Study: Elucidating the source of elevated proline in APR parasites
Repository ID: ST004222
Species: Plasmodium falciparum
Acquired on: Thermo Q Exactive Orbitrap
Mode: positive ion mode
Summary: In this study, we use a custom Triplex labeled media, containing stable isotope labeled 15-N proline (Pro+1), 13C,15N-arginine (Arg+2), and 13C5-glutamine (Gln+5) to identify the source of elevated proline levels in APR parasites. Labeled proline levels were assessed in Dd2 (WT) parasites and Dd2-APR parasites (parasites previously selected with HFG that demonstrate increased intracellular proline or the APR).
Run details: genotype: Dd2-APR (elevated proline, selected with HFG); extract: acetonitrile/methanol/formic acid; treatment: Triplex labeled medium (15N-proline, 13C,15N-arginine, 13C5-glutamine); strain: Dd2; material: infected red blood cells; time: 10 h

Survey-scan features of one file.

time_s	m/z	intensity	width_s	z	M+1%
19	124.083	1.8e6	1	-	-
21	124.083	1.7e6	1	-	-
22	82.053	3.0e7	2	-	-
22	74.096	4.4e6	1	-	-
22	194.155	2.4e6	64	-	-
22	88.051	1.6e6	1	-	-
22	212.165	1.4e6	1	1	10
22	100.076	2.4e7	2	1	5
22	198.186	1.6e7	373	1	14
22	196.170	1.6e7	68	1	12
22	118.065	6.1e6	1	1	10
22	210.059	1.9e6	2	1	11
22	163.133	1.5e6	6	-	-
23	141.959	1.9e6	3	1	2
24	100.076	1.6e7	4	-	-
25	182.986	2.4e6	4	1	5
30	100.076	1.4e7	6	1	0
35	182.986	2.9e6	16	-	-
38	100.076	1.3e7	1	-	-
45	100.076	1.3e7	5	-	-
51	100.076	1.3e7	5	-	-
58	100.076	1.2e7	4	-	-
60	100.076	1.2e7	3	-	-
64	355.064	6.0e6	6	1	20
69	100.076	1.2e7	2	-	-
72	100.076	1.2e7	3	1	0
75	100.076	1.3e7	5	-	-
76	124.087	1.1e7	69	-	-
82	100.076	1.3e7	4	-	-
89	603.536	7.2e6	4	1	41
89	688.588	4.5e6	4	1	43
89	605.552	3.9e6	4	1	40
89	601.520	3.9e6	4	1	42
90	339.290	2.9e7	3	1	22
90	341.306	9.8e6	3	1	23
90	640.588	8.7e6	3	1	45
90	662.573	8.3e6	3	1	46
90	663.455	5.2e6	3	1	49
90	686.573	4.7e6	4	1	47
90	643.530	4.4e6	3	1	42
